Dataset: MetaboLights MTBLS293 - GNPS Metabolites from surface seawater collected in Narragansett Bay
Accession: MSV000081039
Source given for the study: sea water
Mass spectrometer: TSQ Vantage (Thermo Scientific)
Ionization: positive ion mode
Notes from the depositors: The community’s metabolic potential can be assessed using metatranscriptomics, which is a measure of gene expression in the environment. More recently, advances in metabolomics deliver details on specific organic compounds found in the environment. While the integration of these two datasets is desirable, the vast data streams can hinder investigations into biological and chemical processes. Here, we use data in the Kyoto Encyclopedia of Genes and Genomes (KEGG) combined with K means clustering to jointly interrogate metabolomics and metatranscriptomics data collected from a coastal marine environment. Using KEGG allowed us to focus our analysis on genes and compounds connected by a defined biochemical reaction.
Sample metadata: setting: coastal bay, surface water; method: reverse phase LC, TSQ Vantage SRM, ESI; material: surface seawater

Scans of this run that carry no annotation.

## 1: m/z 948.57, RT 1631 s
323.50 2
329.17 3
405.54 2
469.15 2
613.39 3
676.57 2
769.81 4
798.54 2
846.76 4
888.80 3
914.40 5
930.92 8
940.31 3
948.89 100

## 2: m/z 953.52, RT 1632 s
516.29 2
517.24 4
518.40 3
651.45 2
652.29 2
677.32 7
678.35 16
679.30 51
680.38 100
792.39 6

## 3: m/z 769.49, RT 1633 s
311.05 17
313.30 19
524.32 41
579.35 23
597.16 20
626.47 21
649.52 30
701.02 20
709.28 51
711.31 29
733.14 20
746.72 19
751.29 100
769.57 17

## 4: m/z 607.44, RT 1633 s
331.36 4
333.18 5
497.43 4
515.30 8
516.48 8
531.29 14
534.41 7
536.26 5
548.34 10
549.26 8
559.23 4
589.42 10
590.42 20
591.23 100

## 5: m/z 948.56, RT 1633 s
408.05 30
439.13 25
493.57 26
607.69 17
608.49 19
653.50 100
665.37 21
667.54 16
761.45 19
771.07 17
868.59 24
889.56 78
903.70 23
931.96 27

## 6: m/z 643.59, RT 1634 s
336.06 24
355.16 30
432.43 18
507.07 51
507.93 20
561.48 19
573.67 18
575.78 26
583.26 38
585.33 29
597.97 56
598.75 21
625.41 100
643.57 52

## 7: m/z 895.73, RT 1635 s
588.35 1
592.40 1
638.34 1
653.46 2
775.01 1
775.71 1
779.25 2
812.98 1
826.15 1
835.44 10
836.06 1
837.54 1
863.05 1
895.65 100

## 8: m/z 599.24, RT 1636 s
270.87 47
272.01 5
277.02 3
311.11 100
345.05 16
373.29 6
430.98 6
462.63 6
553.18 4
554.58 4
580.37 8
581.23 20
582.28 3
599.35 7

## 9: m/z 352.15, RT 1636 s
215.18 11
239.07 10
265.16 9
270.31 100
279.23 12
282.30 19
317.30 14
319.21 11
323.23 10
333.20 24
334.21 57
335.25 38
337.11 17
352.31 91

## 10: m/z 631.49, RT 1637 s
280.26 47
308.37 89
319.19 95
320.13 29
325.38 60
336.38 36
353.36 73
375.31 100
376.33 32
555.03 32
573.23 28
614.07 30
614.81 30
631.50 79

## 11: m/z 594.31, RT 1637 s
292.92 16
311.28 17
425.16 16
473.39 19
489.26 29
512.34 86
533.27 62
534.42 16
535.31 17
548.16 20
551.22 24
575.23 73
576.43 100
577.24 64

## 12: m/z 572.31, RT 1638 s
264.83 5
316.91 43
317.93 35
318.93 100
329.22 16
357.88 6
537.21 25
541.33 6
544.06 8
553.35 12
554.09 12
554.67 15
555.22 39
572.48 17

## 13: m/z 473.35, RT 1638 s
135.05 3
295.14 27
306.15 4
311.12 4
327.32 5
392.26 5
393.13 3
413.32 98
427.06 4
430.06 3
431.23 100
453.81 7
455.31 12
473.41 46

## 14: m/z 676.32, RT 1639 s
325.55 3
330.89 4
509.10 14
541.15 4
565.11 100
593.18 2
599.05 2
615.58 7
616.55 3
629.69 7
630.35 3
631.87 2
657.58 3
658.23 4

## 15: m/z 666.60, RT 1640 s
257.54 5
272.17 5
411.22 6
455.29 5
530.67 11
532.43 6
547.27 15
583.11 4
599.21 100
600.35 10
607.37 76
631.28 14
644.20 6
649.44 14

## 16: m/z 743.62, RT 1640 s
428.87 18
461.20 13
475.06 14
487.68 22
585.44 16
605.91 17
661.60 14
662.39 15
683.48 19
684.07 28
686.26 22
687.19 15
697.34 23
725.53 100

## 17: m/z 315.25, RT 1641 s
185.07 20
241.04 100
258.99 14
297.11 3
315.09 5

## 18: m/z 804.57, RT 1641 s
476.32 6
494.52 5
502.46 7
520.48 11
546.46 3
547.26 2
656.40 2
666.95 2
668.02 2
708.13 3
726.89 3
776.20 2
786.50 2
804.63 100

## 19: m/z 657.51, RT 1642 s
232.13 3
319.28 34
375.19 25
454.27 5
586.72 4
588.52 4
596.87 3
599.22 100
600.27 21
613.47 3
614.74 3
628.45 3
639.41 9
657.36 20

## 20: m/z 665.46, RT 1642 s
293.25 59
382.14 20
437.33 33
545.20 22
596.87 17
604.71 18
605.36 100
606.22 27
628.83 16
629.36 16
646.71 29
647.30 50
648.44 20
665.16 20

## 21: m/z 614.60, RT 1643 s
307.34 100
308.28 14
596.18 2
614.51 15

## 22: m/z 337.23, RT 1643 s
122.99 18
149.13 18
219.07 20
240.38 17
267.05 23
281.32 19
282.15 17
287.36 26
293.33 21
294.25 68
295.26 39
319.06 100
320.13 25
337.28 88

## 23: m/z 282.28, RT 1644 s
109.00 5
135.13 9
142.07 6
149.12 6
150.13 8
163.10 6
164.18 5
191.18 5
192.01 7
213.17 5
247.26 27
248.23 100
265.13 36
266.23 97

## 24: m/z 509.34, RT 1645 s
196.98 100
253.14 46
313.31 26
335.18 16
382.39 12
427.19 21
440.72 12
441.61 10
449.13 30
473.28 14
474.28 10
491.37 68
492.45 12
509.32 49

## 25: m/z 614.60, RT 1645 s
307.36 100
308.31 50
309.39 2
335.43 3
360.91 6
559.31 2
597.44 6
598.24 2
614.64 11

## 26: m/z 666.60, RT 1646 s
271.22 20
395.01 23
547.36 28
589.94 19
598.31 21
599.35 94
606.37 60
607.24 100
611.08 19
620.64 34
630.21 33
648.55 22
649.23 35
666.53 19

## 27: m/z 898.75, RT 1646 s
319.35 6
321.17 6
423.26 2
601.44 2
613.01 2
613.51 4
615.06 3
615.56 6
640.51 4
641.48 34
642.54 6
838.23 2
880.50 3
898.70 100

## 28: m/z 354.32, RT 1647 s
129.01 4
218.79 3
273.22 3
295.14 9
296.22 7
299.82 4
312.43 2
313.17 100
314.16 83
331.07 37
332.14 31
337.22 7
354.27 12

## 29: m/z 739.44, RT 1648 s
469.11 2
489.18 100
491.22 42
599.40 6
679.28 2
721.34 4

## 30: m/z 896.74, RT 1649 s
319.24 8
611.82 1
613.40 8
639.59 16
662.04 1
769.71 1
776.45 1
811.44 1
828.35 1
836.47 3
837.57 1
852.63 1
878.33 2
896.60 100

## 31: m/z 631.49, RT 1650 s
319.18 100
339.29 6
343.19 16
359.46 7
375.32 52
494.83 11
511.27 6
523.44 5
571.30 8
573.28 9
603.67 11
613.36 25
614.29 7
631.48 65

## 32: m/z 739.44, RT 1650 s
467.52 2
489.23 100
490.21 70
491.27 44
492.26 27
555.18 2
658.43 2
694.24 3
695.26 2
722.35 3
723.27 3

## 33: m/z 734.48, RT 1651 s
447.01 9
555.36 12
567.27 10
599.33 11
615.37 45
666.95 16
668.45 6
675.31 100
689.03 8
691.20 6
700.19 13
717.04 28
717.64 9
734.46 10

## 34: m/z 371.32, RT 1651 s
110.89 16
128.97 63
146.91 47
240.81 38
258.95 100
290.06 6
311.18 5
329.00 15
330.09 7
343.25 5
353.19 15
354.19 9
355.20 7
371.27 16

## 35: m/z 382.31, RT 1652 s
158.96 11
173.00 15
199.17 3
225.08 3
241.19 3
255.31 3
258.15 4
265.27 2
300.18 100
313.90 3
336.15 2
341.00 3
364.18 6
382.30 32

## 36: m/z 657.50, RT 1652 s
306.29 49
308.26 27
319.19 100
320.34 21
334.13 13
351.34 63
353.41 66
375.16 83
376.46 20
522.06 12
599.26 50
600.37 64
640.43 18
641.40 15

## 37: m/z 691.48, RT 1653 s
293.22 65
300.89 20
395.32 20
413.03 42
437.34 76
513.21 33
565.36 20
571.42 29
609.56 20
611.20 23
623.26 22
631.50 100
673.60 32
674.26 23

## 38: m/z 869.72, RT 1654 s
319.23 38
320.29 12
489.09 6
497.01 7
575.31 6
586.24 6
613.56 23
614.53 100
615.48 13
709.68 5
734.18 6
813.51 6
825.04 6
853.22 10

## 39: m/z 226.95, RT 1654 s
90.85 10
158.90 100
163.63 3
182.99 3
209.26 5
213.17 8
227.04 6

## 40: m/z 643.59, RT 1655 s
293.33 20
438.89 25
482.19 32
506.77 100
541.47 25
574.99 31
585.09 28
597.42 21
599.38 38
600.32 34
607.63 22
612.08 22
625.30 44
643.57 41

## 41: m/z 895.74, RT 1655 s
497.39 1
598.42 1
620.36 1
658.40 1
690.80 1
763.62 1
775.61 1
827.51 1
835.40 3
876.68 1
895.60 100
896.13 10

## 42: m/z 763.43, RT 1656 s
489.19 100
515.23 20
643.55 4
703.36 10

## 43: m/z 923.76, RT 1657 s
319.27 3
421.41 1
639.43 7
640.58 7
641.45 2
667.52 2
749.72 1
803.44 1
863.49 17
864.21 1
876.93 2
887.16 2
905.49 1
923.65 100

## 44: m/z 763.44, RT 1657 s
393.37 5
489.25 100
490.28 85
495.46 6
515.19 27
516.35 24
575.59 5
627.65 6
644.76 4
703.32 5
704.39 16
706.50 9
708.02 6
745.75 7

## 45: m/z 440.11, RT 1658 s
165.13 3
263.26 4
265.14 2
280.24 100
282.32 10
291.12 2
293.35 3
315.30 5
341.20 3
383.30 5
411.08 5
423.19 12
424.34 8
425.25 2

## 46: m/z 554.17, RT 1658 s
370.41 20
371.17 27
387.28 21
392.35 27
393.29 19
493.27 89
494.36 33
496.19 22
518.42 21
519.14 20
535.46 89
536.42 93
537.28 18
554.49 100

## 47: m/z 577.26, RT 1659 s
295.41 4
320.98 4
322.13 5
340.16 11
351.27 100
496.41 4
513.21 5
517.47 19
519.46 5
531.35 5
558.36 6
559.22 72
560.48 6
577.15 9

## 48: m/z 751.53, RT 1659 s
469.34 4
495.27 100
497.30 43
571.22 8
614.96 7
631.55 16
643.74 4
682.60 6
690.65 5
691.41 70
692.59 5
724.60 6
733.33 13
751.74 7

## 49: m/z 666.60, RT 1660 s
411.28 12
507.50 13
547.41 17
548.48 11
599.07 38
599.66 38
607.44 100
608.42 28
618.46 10
620.79 12
623.54 20
648.91 23
649.47 29
650.33 19

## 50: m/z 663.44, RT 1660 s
291.16 98
343.10 36
407.31 9
435.28 100
446.22 9
521.45 13
533.46 10
551.30 22
603.39 37
607.20 30
619.35 11
644.33 10
645.06 12
663.30 10

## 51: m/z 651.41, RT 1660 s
395.10 100
415.22 8
457.19 10
477.45 61
491.29 78
495.24 9
505.36 64
514.62 44
582.71 36
591.26 45
615.19 13
633.16 23
633.80 15
651.36 11

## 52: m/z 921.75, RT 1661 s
599.31 1
618.20 1
622.55 1
625.44 2
639.43 6
679.47 1
741.49 1
784.79 1
801.37 2
861.48 16
890.89 1
902.54 1
903.44 3
921.64 100

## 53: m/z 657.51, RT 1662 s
317.28 5
319.19 100
339.43 3
375.29 51
502.83 3
520.85 7
539.22 5
598.79 7
599.32 17
611.08 4
625.31 5
639.52 9
640.27 6
657.41 31

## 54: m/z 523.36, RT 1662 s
211.09 100
245.15 8
267.07 51
313.28 18
416.26 9
447.77 9
454.90 9
463.44 19
464.67 6
477.11 6
491.32 11
493.83 6
505.21 55
523.44 38

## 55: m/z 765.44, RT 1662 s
325.39 11
461.33 7
489.22 19
509.19 8
572.81 6
587.20 8
645.39 14
694.14 27
704.53 11
705.38 100
707.49 14
712.11 32
747.36 19
765.55 19

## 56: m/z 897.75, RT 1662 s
319.31 30
320.17 22
321.26 26
322.26 36
469.55 22
614.53 34
615.52 54
616.47 65
641.69 59
642.62 100
643.65 31
671.41 32
763.30 20
839.46 24

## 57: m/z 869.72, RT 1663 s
319.22 1
613.38 2
701.73 1
716.52 1
732.88 1
745.35 1
749.70 1
753.08 1
809.19 1
822.51 1
825.35 2
833.83 1
851.42 1
869.62 100

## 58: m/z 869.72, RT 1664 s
291.32 2
319.15 28
555.60 4
613.45 100
614.51 8
734.57 3
763.87 4
788.36 3
810.74 2
823.83 4
852.19 2
855.65 4
869.44 6

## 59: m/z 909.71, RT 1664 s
297.00 1
613.65 2
621.08 2
653.48 4
729.33 2
739.65 2
772.88 1
789.46 3
818.39 1
849.40 12
873.42 1
876.22 2
890.99 1
909.69 100

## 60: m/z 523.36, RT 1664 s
211.02 100
267.09 59
268.14 10
313.17 33
443.19 8
459.65 9
463.39 6
464.26 7
465.25 21
478.16 8
505.44 12
506.28 33
507.27 7
523.61 40

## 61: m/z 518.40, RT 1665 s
227.17 9
245.23 20
313.35 13
381.12 9
383.23 7
399.04 7
401.07 13
422.36 13
458.40 10
473.04 30
483.43 100
500.34 47
501.03 18
518.48 28

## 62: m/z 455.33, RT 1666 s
239.60 9
305.44 10
315.11 9
371.19 12
372.27 11
373.38 10
395.32 9
396.46 8
412.10 10
413.20 21
436.40 43
437.41 20
438.35 10
455.35 100

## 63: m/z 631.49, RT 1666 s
308.28 28
319.17 100
320.37 22
351.23 7
375.33 20
376.04 22
412.12 9
465.05 8
556.48 11
564.85 6
572.36 9
614.34 11
615.64 8
631.43 35

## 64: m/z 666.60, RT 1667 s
378.22 35
409.32 22
462.53 33
492.29 37
497.16 21
530.74 47
540.96 30
546.12 38
599.02 57
606.44 90
607.30 90
617.92 22
648.30 67
649.31 100

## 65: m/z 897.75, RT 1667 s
319.29 15
321.19 24
613.43 48
614.52 5
615.42 47
616.74 8
640.35 4
641.42 100
642.45 13
761.97 9
762.75 5
838.66 4
862.78 6
880.58 6

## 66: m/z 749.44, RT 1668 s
397.63 7
436.52 7
492.23 6
529.35 8
579.54 10
590.98 6
629.04 9
629.55 8
689.43 100
696.19 36
713.16 7
713.66 9
731.35 28
749.73 8

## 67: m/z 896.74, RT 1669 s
319.30 12
594.42 1
613.47 13
639.38 23
640.66 1
828.55 1
836.76 1
849.20 1
877.88 2
896.62 100

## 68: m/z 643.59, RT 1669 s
296.06 16
326.39 18
357.43 19
364.30 38
507.26 17
508.30 15
537.27 34
541.27 20
567.22 29
600.29 49
609.29 17
614.06 18
626.32 100
627.15 16

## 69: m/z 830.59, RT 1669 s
502.42 9
520.31 42
528.48 18
546.40 13
547.62 6
573.38 8
640.69 6
663.20 5
693.33 7
714.62 6
748.61 17
768.42 6
812.38 9
830.62 100

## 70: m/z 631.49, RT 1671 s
318.60 6
319.24 100
333.22 6
343.16 19
375.24 39
511.14 5
533.53 4
555.21 5
571.28 21
573.28 8
587.43 5
613.41 15
622.76 7
631.48 47

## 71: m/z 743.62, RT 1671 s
475.25 11
489.22 14
581.13 15
600.37 15
622.33 11
625.26 17
674.97 19
683.60 37
685.47 14
701.43 15
707.88 12
713.03 29
716.12 16
725.36 100

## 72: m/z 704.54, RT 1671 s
426.36 6
428.34 20
431.71 6
446.38 47
453.14 5
462.19 7
476.30 25
494.34 16
560.48 8
567.78 12
676.42 6
686.31 12
687.42 8
704.59 100

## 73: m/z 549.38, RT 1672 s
211.08 95
267.15 96
335.67 19
336.25 27
361.25 29
412.82 28
419.09 19
480.64 38
489.13 30
506.00 28
530.38 57
531.35 100
532.43 37
549.48 76

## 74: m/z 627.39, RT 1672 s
247.04 100
372.09 4
374.23 14
375.48 10
476.47 4
490.81 8
492.32 3
521.29 5
558.95 8
567.26 6
583.20 6
609.54 13
610.30 4
627.34 16

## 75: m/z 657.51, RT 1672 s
306.17 7
308.11 18
319.24 100
320.17 38
351.36 14
353.37 7
375.20 35
376.21 15
490.12 8
521.14 11
599.43 8
640.11 7
640.71 7
657.41 9

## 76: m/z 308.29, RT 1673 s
127.97 14
142.13 24
156.10 24
170.12 21
184.16 26
198.12 13
210.19 17
212.26 14
221.19 20
226.20 22
238.11 14
245.16 31
252.28 14
308.22 100

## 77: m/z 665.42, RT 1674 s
213.24 11
235.07 6
409.18 52
410.17 5
477.48 18
491.36 100
492.38 4
505.36 45
522.46 5
591.07 5
605.36 42
647.37 5
648.35 7
665.67 7

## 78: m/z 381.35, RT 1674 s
135.04 54
160.98 79
173.14 57
203.11 58
215.13 62
229.28 44
255.20 62
257.21 100
271.21 72
283.30 43
285.36 48
297.34 75
311.27 97
381.38 94

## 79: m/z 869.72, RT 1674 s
319.30 23
320.38 12
395.30 9
575.51 8
576.50 11
613.60 40
614.50 100
615.56 22
728.86 8
734.49 18
735.78 13
745.39 10
829.19 9
835.60 9

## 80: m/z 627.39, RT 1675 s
247.04 100
248.03 14
290.22 3
308.38 3
321.50 4
335.40 3
337.25 2
364.23 2
461.49 4
556.76 2
560.36 3
582.80 3
584.56 2
611.43 3

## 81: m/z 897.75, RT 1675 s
319.18 2
495.67 1
613.52 2
614.55 4
639.64 2
640.48 5
689.49 1
693.06 1
760.73 1
828.49 1
897.73 100

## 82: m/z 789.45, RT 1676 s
515.22 100
789.44 20

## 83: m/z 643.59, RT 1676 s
333.22 5
335.36 100
336.32 15
343.34 5
387.20 5
474.97 5
498.17 9
506.88 8
575.49 6
583.14 6
598.26 8
625.28 23
626.50 5
643.53 44

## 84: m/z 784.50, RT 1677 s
247.35 33
257.41 32
331.36 64
333.50 25
491.44 30
501.36 34
506.35 18
605.47 100
723.44 25
724.27 51
749.13 40
765.34 18
766.36 33
767.20 20

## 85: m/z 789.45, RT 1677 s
515.27 100
516.27 69

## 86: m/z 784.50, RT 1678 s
319.34 40
331.37 66
332.19 37
489.44 74
529.35 77
531.55 56
588.49 64
605.64 53
606.34 100
695.19 50
750.41 53
767.26 91
768.19 58
784.46 42

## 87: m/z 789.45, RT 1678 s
515.25 39
516.22 100
517.24 38
731.31 6
773.61 2

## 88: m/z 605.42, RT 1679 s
323.21 11
331.32 30
333.29 9
357.33 23
416.85 10
475.29 11
487.17 12
495.35 10
513.37 70
521.52 11
523.01 13
545.46 17
587.37 100
605.65 16

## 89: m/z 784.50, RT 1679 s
440.35 32
446.92 33
489.51 47
498.75 38
502.29 34
503.43 75
529.29 100
530.44 25
588.13 40
649.24 28
650.87 37
728.17 35
750.04 27
768.42 63

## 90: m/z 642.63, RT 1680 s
308.37 3
335.30 100
335.87 3
507.11 2
625.31 3
642.66 77

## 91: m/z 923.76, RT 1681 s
319.35 4
320.29 2
639.53 6
640.50 6
641.59 2
667.80 2
718.87 1
786.62 3
803.24 1
854.81 2
863.47 16
905.44 1
923.61 100
924.12 16
